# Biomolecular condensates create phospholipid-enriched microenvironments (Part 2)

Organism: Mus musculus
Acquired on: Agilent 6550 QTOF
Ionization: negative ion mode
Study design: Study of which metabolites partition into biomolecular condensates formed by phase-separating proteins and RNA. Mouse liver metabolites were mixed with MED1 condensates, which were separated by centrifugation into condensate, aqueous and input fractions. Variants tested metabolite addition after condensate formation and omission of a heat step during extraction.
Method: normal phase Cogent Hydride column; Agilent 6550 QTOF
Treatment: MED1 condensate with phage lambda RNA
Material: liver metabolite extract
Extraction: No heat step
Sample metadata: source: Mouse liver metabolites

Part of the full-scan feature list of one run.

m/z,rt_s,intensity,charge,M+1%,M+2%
469.221,96,1.2e4,-,-,-
330.165,96,9.9e3,-,-,-
847.032,96,9.4e3,-,-,-
110.899,97,3.8e4,-,-,-
211.932,97,2.8e4,-,-,-
190.961,97,2.6e4,-,-,-
92.928,97,2.5e4,-,-,-
212.930,97,1.7e4,-,-,-
235.954,97,1.6e4,-,-,-
413.190,97,1.3e4,-,-,-
215.067,98,1.8e4,-,-,-
223.998,98,1.7e4,-,-,-
286.912,98,1.4e4,-,-,-
629.333,99,2.8e4,-,-,-
245.103,99,2.8e4,-,-,-
205.034,99,1.8e4,-,-,-
70.946,99,1.7e4,-,-,-
955.980,99,1.7e4,-,-,-
193.981,99,1.6e4,-,-,-
140.977,100,3.5e4,-,-,-
268.902,100,1.7e4,-,-,-
195.977,100,1.7e4,-,-,-
548.020,100,1.5e4,-,-,-
1036.005,100,1.4e4,-,-,-
197.972,100,1.1e4,-,-,-
89.969,101,1.5e4,-,-,-
218.942,102,2.7e4,-,-,-
220.939,102,2.2e4,-,-,-
91.040,103,3.9e4,-,-,-
302.054,103,3.8e4,-,-,-
452.071,103,2.3e4,-,-,-
168.013,103,1.6e4,-,-,-
182.013,103,1.6e4,-,-,-
218.078,104,4.5e4,-,-,-
511.183,104,4.4e4,-,-,-
335.002,104,4.2e4,-,-,-
92.996,104,4.2e4,-,-,-
320.991,104,4.1e4,-,-,-
458.108,104,3.5e4,-,-,-
352.997,104,3.3e4,-,-,-
385.002,104,3.2e4,-,-,-
367.005,104,2.9e4,-,-,-
535.122,104,2.8e4,-,-,-
469.134,104,2.7e4,-,-,-
588.216,104,2.7e4,-,-,-
264.998,104,2.2e4,-,-,-
282.998,104,1.9e4,-,-,-
777.359,105,3.6e4,-,-,-
154.869,105,3.1e4,-,-,-
859.286,105,2.9e4,1,57,-
417.008,105,2.7e4,-,-,-
94.981,105,2.2e4,-,-,-
804.358,105,2.1e4,-,-,-
156.866,105,1.9e4,-,-,-
213.011,105,1.4e4,-,-,-
383.005,105,1.2e4,-,-,-
512.016,105,1.1e4,-,-,-
830.332,105,1.1e4,-,-,-
528.017,105,1.1e4,-,-,-
85.029,106,3.0e4,-,-,-
157.863,106,2.7e4,-,-,-
281.248,106,1.7e4,-,-,-
559.012,106,1.5e4,-,-,-
182.989,106,1.4e4,-,-,-
209.993,106,1.3e4,-,-,-
717.023,106,1.2e4,-,-,-
753.023,106,1.1e4,-,-,-
653.022,107,1.2e4,-,-,-
787.024,107,1.1e4,-,-,-
496.015,107,1.1e4,-,-,-
817.029,107,1.1e4,-,-,-
815.026,107,1.1e4,-,-,-
394.001,108,1.5e4,-,-,-
789.030,108,1.2e4,-,-,-
763.025,108,1.1e4,-,-,-
831.027,108,1.0e4,-,-,-
636.071,109,2.1e4,-,-,-
637.090,109,2.1e4,-,-,-
144.003,109,2.0e4,-,-,-
511.012,109,1.6e4,-,-,-
779.026,109,1.1e4,-,-,-
827.029,109,1.1e4,-,-,-
57.034,110,4.3e4,-,-,-
140.984,110,2.9e4,-,-,-
126.905,110,2.1e4,-,-,-
287.000,110,2.1e4,-,-,-
313.002,110,1.9e4,-,-,-
625.018,110,1.3e4,-,-,-
590.149,110,1.3e4,-,-,-
418.076,111,3.8e4,-,-,-
689.008,111,2.6e4,1,58,-
41.002,111,1.7e4,-,-,-
270.947,111,1.3e4,-,-,-
186.998,111,1.2e4,-,-,-
605.155,112,4.5e4,-,-,-
674.039,112,3.8e4,-,-,-
267.010,112,3.4e4,-,-,-
83.013,112,2.9e4,-,-,-
247.000,112,1.5e4,-,-,-
307.078,112,1.4e4,-,-,-
639.091,112,1.2e4,-,-,-
530.018,112,1.1e4,-,-,-
230.993,113,4.6e4,-,-,-
361.997,113,3.8e4,-,-,-
287.051,113,2.1e4,-,-,-
399.009,113,1.9e4,-,-,-
236.003,113,1.6e4,-,-,-
272.944,113,1.5e4,-,-,-
101.024,113,1.4e4,-,-,-
226.004,113,1.2e4,-,-,-
498.018,113,1.2e4,-,-,-
183.006,113,1.1e4,-,-,-
598.021,113,1.1e4,-,-,-
624.021,113,1.1e4,-,-,-
793.025,113,1.1e4,-,-,-
288.005,113,1.0e4,-,-,-
449.099,114,2.2e4,-,-,-
435.083,114,2.2e4,-,-,-
474.024,114,1.6e4,-,-,-
389.052,114,1.4e4,-,-,-
300.011,114,1.4e4,-,-,-
413.008,114,1.4e4,-,-,-
676.034,114,1.3e4,-,-,-
100.961,114,1.3e4,-,-,-
484.013,114,1.2e4,-,-,-
400.011,114,1.1e4,-,-,-
273.000,115,1.4e4,-,-,-
218.965,115,1.2e4,-,-,-
298.013,115,1.2e4,-,-,-
777.027,115,1.2e4,-,-,-
147.030,116,3.4e4,-,-,-
87.009,116,3.1e4,-,-,-
245.004,116,2.9e4,-,-,-
213.880,116,1.8e4,-,-,-
508.039,116,1.6e4,-,-,-
639.020,116,1.3e4,-,-,-
497.012,116,1.3e4,-,-,-
252.015,117,4.4e4,-,-,-
473.025,117,3.9e4,-,-,-
196.905,117,2.6e4,-,-,-
192.024,117,1.6e4,-,-,-
304.024,117,1.6e4,-,-,-
415.006,117,1.4e4,-,-,-
360.004,117,1.4e4,-,-,-
356.011,117,1.3e4,-,-,-
434.013,117,1.3e4,-,-,-
1036.003,117,1.3e4,-,-,-
635.022,117,1.3e4,-,-,-
268.012,117,1.2e4,-,-,-
428.013,117,1.2e4,-,-,-
632.088,117,1.2e4,-,-,-
480.017,117,1.1e4,-,-,-
799.027,117,1.1e4,-,-,-
464.016,117,1.0e4,-,-,-
660.041,118,3.0e4,-,-,-
272.884,118,2.8e4,-,-,-
675.034,118,1.9e4,-,-,-
453.003,118,1.6e4,-,-,-
437.008,118,1.6e4,-,-,-
329.153,118,1.4e4,-,-,-
631.088,118,1.4e4,-,-,-
364.007,118,1.3e4,-,-,-
698.019,118,1.2e4,-,-,-
761.024,118,1.1e4,-,-,-
209.935,119,4.1e4,-,-,-
192.912,119,2.2e4,-,-,-
355.005,119,1.7e4,-,-,-
491.010,119,1.7e4,-,-,-
658.051,119,1.7e4,-,-,-
211.932,119,1.6e4,-,-,-
365.008,119,1.6e4,-,-,-
200.990,119,1.4e4,-,-,-
696.025,119,1.3e4,-,-,-
448.018,119,1.1e4,-,-,-
524.015,119,1.1e4,-,-,-
729.024,119,1.1e4,-,-,-
799.130,119,1.1e4,-,-,-
188.000,120,2.0e4,-,-,-
326.024,120,1.8e4,-,-,-
447.022,120,1.8e4,-,-,-
323.006,120,1.5e4,-,-,-
262.998,120,1.5e4,-,-,-
375.006,120,1.5e4,-,-,-
220.002,120,1.4e4,-,-,-
299.004,120,1.4e4,-,-,-
552.018,120,1.2e4,-,-,-
502.015,120,1.2e4,-,-,-
234.013,120,1.2e4,-,-,-
813.029,120,1.1e4,-,-,-
550.018,120,1.1e4,-,-,-
594.020,120,1.1e4,-,-,-
518.017,120,1.1e4,-,-,-
512.018,120,1.1e4,-,-,-
787.029,120,1.1e4,-,-,-
482.016,120,1.0e4,-,-,-
478.015,120,1.0e4,-,-,-
661.025,121,1.6e4,-,-,-
561.489,121,1.6e4,-,-,-
402.009,121,1.3e4,-,-,-
217.027,122,1.9e4,-,-,-
